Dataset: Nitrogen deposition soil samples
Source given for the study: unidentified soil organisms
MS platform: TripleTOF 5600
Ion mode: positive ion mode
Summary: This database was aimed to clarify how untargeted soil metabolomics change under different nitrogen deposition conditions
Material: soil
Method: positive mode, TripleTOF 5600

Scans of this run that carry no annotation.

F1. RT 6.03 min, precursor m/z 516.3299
#m/z INTENSITY
98.976 85
102.127 999
119.088 241
124.989 67
135.077 59
185.013 162
229.047 361
233.047 52
234.029 52
248.011 134
259.062 192
382.086 566
453.162 381
471.117 240

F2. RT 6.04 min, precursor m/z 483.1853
#m/z INTENSITY
69.048 257
119.085 268
129.004 62
141.003 65
151.025 67
153.006 113
215.032 80
215.040 439
225.047 27
259.081 29
283.054 123
349.117 663
465.270 39
483.188 999

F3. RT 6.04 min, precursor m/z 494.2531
#m/z INTENSITY
80.051 999
119.086 441
135.081 102
281.138 38
415.213 209

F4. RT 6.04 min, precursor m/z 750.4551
#m/z INTENSITY
80.051 179
119.086 87
135.080 45
335.239 105
336.248 999
415.216 171
437.172 202
437.192 926
438.193 310

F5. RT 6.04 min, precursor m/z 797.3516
#m/z INTENSITY
327.087 999
383.150 504
437.201 221

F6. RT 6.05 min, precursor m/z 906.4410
#m/z INTENSITY
119.086 170
281.136 86
415.211 999
432.237 214
438.212 42
491.139 53
492.239 422
516.171 46
889.412 71

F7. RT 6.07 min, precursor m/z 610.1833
#m/z INTENSITY
73.046 40
119.085 34
195.035 226
196.042 65
207.030 44
221.086 115
267.001 378
281.053 361
355.068 999
400.986 387
415.190 126
550.372 36
567.405 37
610.182 724

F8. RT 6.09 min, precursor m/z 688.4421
#m/z INTENSITY
195.107 82
294.181 291
296.255 90
395.180 78
407.264 105
407.275 92
506.314 235
506.339 191
625.384 33
625.411 260
626.332 229
651.367 67
653.405 999
671.410 203

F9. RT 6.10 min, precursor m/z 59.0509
#m/z INTENSITY
41.042 117
42.013 82
43.020 999
44.031 86
59.048 63

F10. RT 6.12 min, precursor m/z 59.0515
#m/z INTENSITY
41.045 41
42.014 47
43.022 999
44.033 74
59.052 163

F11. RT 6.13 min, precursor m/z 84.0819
#m/z INTENSITY
41.043 205
42.038 999
43.057 197
53.006 33

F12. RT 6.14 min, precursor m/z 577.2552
#m/z INTENSITY
55.054 127
83.051 999
97.033 169
101.060 136
109.027 307
127.041 83
209.076 142
227.094 423
245.103 538
251.192 117
287.112 600
327.140 620
489.185 515
507.212 166

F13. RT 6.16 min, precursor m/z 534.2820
#m/z INTENSITY
60.084 697
155.070 140
161.057 999
163.070 144
163.081 144
173.082 74
179.065 151
193.086 664
193.102 234
291.108 288
383.158 220
451.322 239
517.223 767
517.272 384

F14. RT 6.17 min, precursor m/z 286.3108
#m/z INTENSITY
43.056 38
44.052 66
57.072 101
212.231 195
212.243 34
230.246 935
286.308 999

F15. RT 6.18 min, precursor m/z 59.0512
#m/z INTENSITY
41.041 39
42.013 98
43.022 999
44.028 40
59.052 133

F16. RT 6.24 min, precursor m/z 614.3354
#m/z INTENSITY
199.145 45
312.236 37
509.300 236
527.300 999
550.219 99
573.269 114
573.293 100
573.309 464
591.322 231
597.373 361

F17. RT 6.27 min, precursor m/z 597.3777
#m/z INTENSITY
185.097 174
212.237 248
304.298 999
385.225 84

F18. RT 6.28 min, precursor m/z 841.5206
#m/z INTENSITY
308.187 33
314.185 44
379.226 194
379.251 49
563.334 148
676.412 227
795.538 35
823.486 999
823.541 125

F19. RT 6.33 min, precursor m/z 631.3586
#m/z INTENSITY
177.057 156
304.302 239
316.245 104
318.240 105
335.132 108
336.249 934
338.277 108
509.291 376
511.303 177
527.307 787
571.264 234
573.294 891
590.271 262
590.303 999

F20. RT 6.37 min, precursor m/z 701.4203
#m/z INTENSITY
72.080 53
105.073 64
145.061 101
312.252 37
384.339 205
401.342 273
423.273 86
665.576 108
701.414 999

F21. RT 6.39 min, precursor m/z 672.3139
#m/z INTENSITY
69.036 976
80.051 51
86.095 53
155.072 999
173.078 151
241.110 89
343.148 320
345.149 214
655.387 589
672.314 671

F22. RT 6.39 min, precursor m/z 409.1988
#m/z INTENSITY
105.070 185
107.052 140
147.089 55
181.095 61
409.204 999

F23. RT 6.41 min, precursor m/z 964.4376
#m/z INTENSITY
69.035 31
155.070 144
241.103 40
327.144 93
345.148 46
413.178 87
431.181 22
431.197 16
499.216 35
517.227 18
585.251 13
585.266 19
603.266 51
964.428 999

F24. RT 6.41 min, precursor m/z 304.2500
#m/z INTENSITY
58.067 78
69.071 57
91.054 999
111.114 55
212.239 368
223.209 44

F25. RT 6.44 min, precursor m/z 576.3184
#m/z INTENSITY
81.072 37
291.101 308
292.110 35
323.130 999
425.195 531
558.368 49

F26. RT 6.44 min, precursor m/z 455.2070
#m/z INTENSITY
121.069 176
151.042 550
175.037 316
177.052 255
205.080 842
205.121 229
221.123 262
223.096 905
231.063 437
339.112 177
341.106 295
363.122 183
381.131 999
399.147 511

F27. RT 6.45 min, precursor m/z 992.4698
#m/z INTENSITY
155.069 9
241.106 34
453.165 16
539.201 23
603.265 45
603.407 24
797.284 7
797.312 7
969.341 15
969.374 110
969.402 107
969.425 57
992.469 999

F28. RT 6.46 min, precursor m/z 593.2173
#m/z INTENSITY
83.049 658
101.061 158
199.026 221
209.080 170
235.025 180
295.094 269
315.153 209
349.055 220
411.122 238
425.102 323
493.156 391
493.663 261
499.164 262
593.212 999

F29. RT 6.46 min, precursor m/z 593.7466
#m/z INTENSITY
83.050 999
84.053 155
101.058 227
109.033 118
227.094 681
315.137 502
316.229 201
327.152 205
399.110 452
425.115 117
444.657 358
494.153 126
529.167 130
529.188 260

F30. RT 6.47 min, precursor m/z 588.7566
#m/z INTENSITY
55.056 130
81.033 76
83.049 999
101.060 169
127.039 82
209.079 126
227.092 652
228.093 50
245.102 444
309.129 166
327.142 639
471.192 118
489.202 265
571.234 70

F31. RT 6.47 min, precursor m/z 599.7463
#m/z INTENSITY
55.056 121
83.050 999
97.030 167
101.060 183
139.007 110
209.080 105
227.090 596
309.135 110
327.145 638
349.131 120
411.120 170
425.112 211
499.170 111
499.663 342

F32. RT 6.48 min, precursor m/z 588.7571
#m/z INTENSITY
55.057 97
83.050 999
97.028 72
101.059 164
127.039 92
209.081 178
227.091 771
228.095 112
245.099 397
309.138 141
327.145 474
471.188 148
489.189 71
489.204 74

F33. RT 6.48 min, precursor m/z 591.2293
#m/z INTENSITY
83.050 999
101.061 204
197.063 177
209.082 215
227.092 567
245.103 272
313.079 167
327.142 470
409.133 644
428.161 165
443.273 222
556.359 416
574.351 294
591.230 236

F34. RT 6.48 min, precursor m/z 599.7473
#m/z INTENSITY
55.057 106
83.050 999
97.028 136
101.060 164
227.091 472
281.064 113
309.138 116
327.144 576
399.112 162
411.125 160
425.109 132
426.116 118
499.165 157
499.663 347

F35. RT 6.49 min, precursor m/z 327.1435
#m/z INTENSITY
55.057 211
80.974 74
81.067 148
83.049 999
97.029 61
98.985 697
127.038 69
152.060 175
153.068 214
174.997 135
215.018 253
227.092 123
228.089 93
310.201 108

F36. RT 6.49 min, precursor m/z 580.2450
#m/z INTENSITY
55.057 99
83.049 999
101.059 168
127.037 134
209.080 213
210.083 72
227.092 824
228.100 83
235.058 76
245.103 429
309.134 86
327.145 355
489.185 65
489.200 65

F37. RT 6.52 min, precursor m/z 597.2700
#m/z INTENSITY
55.057 95
83.050 999
101.060 182
127.039 91
209.081 199
227.092 858
228.096 76
245.102 558
309.134 157
327.144 768
328.151 77
471.186 114
489.196 374
507.202 93

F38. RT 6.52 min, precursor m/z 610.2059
#m/z INTENSITY
73.049 141
83.053 150
147.069 234
221.081 191
228.104 277
267.001 344
279.255 123
294.243 220
315.196 147
316.215 261
317.225 131
355.069 999
411.136 149
447.072 194

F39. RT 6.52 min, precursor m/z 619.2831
#m/z INTENSITY
83.051 140
86.098 71
227.088 192
263.138 166
277.152 170
327.141 46
489.186 56
489.297 113
507.217 115
574.381 306
602.381 999
602.412 125
619.274 64

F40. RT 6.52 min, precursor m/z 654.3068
#m/z INTENSITY
107.049 55
133.064 91
145.066 159
147.080 51
159.085 60
163.076 379
189.092 87
239.100 49
265.129 86
307.135 88
325.149 86
338.272 97
439.183 50
654.300 999

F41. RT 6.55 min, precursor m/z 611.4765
#m/z INTENSITY
86.098 75
185.169 68
213.160 129
286.155 143
300.174 160
302.303 107
316.226 999
316.282 68
318.243 219
341.182 57
399.250 61
470.305 67
498.298 154
567.400 73

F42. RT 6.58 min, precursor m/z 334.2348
#m/z INTENSITY
150.140 16
207.038 226
208.036 76
209.032 284
220.128 234
223.064 29
225.064 207
267.026 43
283.037 22
283.058 133
299.088 68
334.230 999

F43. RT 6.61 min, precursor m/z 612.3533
#m/z INTENSITY
107.051 137
163.074 559
181.088 368
283.054 185
316.217 622
317.224 470
318.244 275
319.240 157
325.149 238
343.148 163
356.071 374
525.294 552
566.319 780
571.292 999

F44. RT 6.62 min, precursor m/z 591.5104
#m/z INTENSITY
86.098 111
109.101 118
135.115 123
196.165 99
261.226 215
277.220 352
278.247 212
278.266 94
279.240 306
280.273 260
294.245 999
296.258 617
443.264 178
556.343 399

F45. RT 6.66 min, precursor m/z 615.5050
#m/z INTENSITY
267.239 37
318.207 41
318.240 999
320.255 426
337.223 42
545.351 239
555.320 161

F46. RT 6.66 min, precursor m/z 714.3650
#m/z INTENSITY
121.068 433
145.069 592
163.076 999
177.093 393
189.094 406
193.081 410
213.094 287
223.139 588
318.244 351
355.154 556
566.330 468
651.284 251
679.353 769
679.405 256

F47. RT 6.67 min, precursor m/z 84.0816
#m/z INTENSITY
41.041 132
42.037 999
43.057 64
68.050 35

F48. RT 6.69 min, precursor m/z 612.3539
#m/z INTENSITY
105.071 249
121.063 288
133.064 367
145.053 270
147.079 318
163.074 787
223.135 726
263.233 574
316.231 299
317.223 999
318.232 333
318.239 467
355.062 282
595.317 365

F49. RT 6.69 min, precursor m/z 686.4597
#m/z INTENSITY
84.082 47
183.152 52
233.136 79
338.230 107
431.293 67
443.257 231
514.342 59
542.334 314
542.366 45
580.344 117
580.365 78
669.425 999
669.450 152
669.473 151

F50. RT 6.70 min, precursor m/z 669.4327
#m/z INTENSITY
84.081 113
183.146 83
211.145 128
282.177 89
297.264 91
332.194 64
372.220 136
409.289 160
443.248 167
443.272 480
459.285 75
471.307 76
542.318 246
542.339 999

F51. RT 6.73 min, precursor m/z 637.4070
#m/z INTENSITY
80.052 66
86.097 53
219.113 83
253.192 51
287.180 57
298.218 76
332.194 205
400.264 88
411.298 60
417.283 112
445.280 212
513.327 161
530.377 213
558.364 999

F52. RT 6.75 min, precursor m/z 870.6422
#m/z INTENSITY
296.258 50
332.197 47
445.280 124
513.345 44
530.368 110
558.364 999

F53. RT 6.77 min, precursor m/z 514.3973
#m/z INTENSITY
43.058 45
45.037 121
57.072 39
71.088 116
89.060 469
133.085 398
161.116 87
171.173 180
177.113 183
320.250 123
320.268 62
371.221 166
497.376 999
514.399 606

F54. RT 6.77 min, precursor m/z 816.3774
#m/z INTENSITY
91.056 77
163.074 38
291.067 154
309.075 999
321.077 66
399.122 332
427.122 45
545.158 30
563.168 226

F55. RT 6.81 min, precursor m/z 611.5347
#m/z INTENSITY
95.088 107
163.150 67
175.146 82
223.177 163
245.231 186
263.236 292
280.234 88
280.265 999
281.271 384
296.258 83
314.344 78
316.224 467
318.243 618
327.150 80

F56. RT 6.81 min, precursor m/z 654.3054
#m/z INTENSITY
107.047 64
133.066 54
145.068 89
163.074 178
189.095 80
280.261 65
296.257 67
307.132 61
318.231 56
325.140 77
333.157 57
351.157 110
619.306 58
654.306 999

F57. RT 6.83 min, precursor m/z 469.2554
#m/z INTENSITY
133.063 336
163.109 124
167.066 502
213.175 142
245.078 228
245.226 456
280.267 488
423.327 999

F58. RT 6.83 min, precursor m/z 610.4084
#m/z INTENSITY
95.085 61
121.099 76
147.113 44
245.226 149
263.235 144
263.256 32
266.992 43
279.230 143
280.234 100
280.263 999
296.255 339
297.254 34
297.277 57
355.072 62

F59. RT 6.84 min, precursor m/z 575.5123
#m/z INTENSITY
86.095 282
199.183 104
219.119 187
261.158 195
261.224 145
280.260 580
296.260 309
298.202 191
332.199 287
374.234 173
445.271 111
513.344 215
530.372 340
558.358 999

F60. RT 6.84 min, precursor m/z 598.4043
#m/z INTENSITY
233.172 67
264.230 89
265.263 54
281.258 46
281.274 111
282.275 278
320.258 999
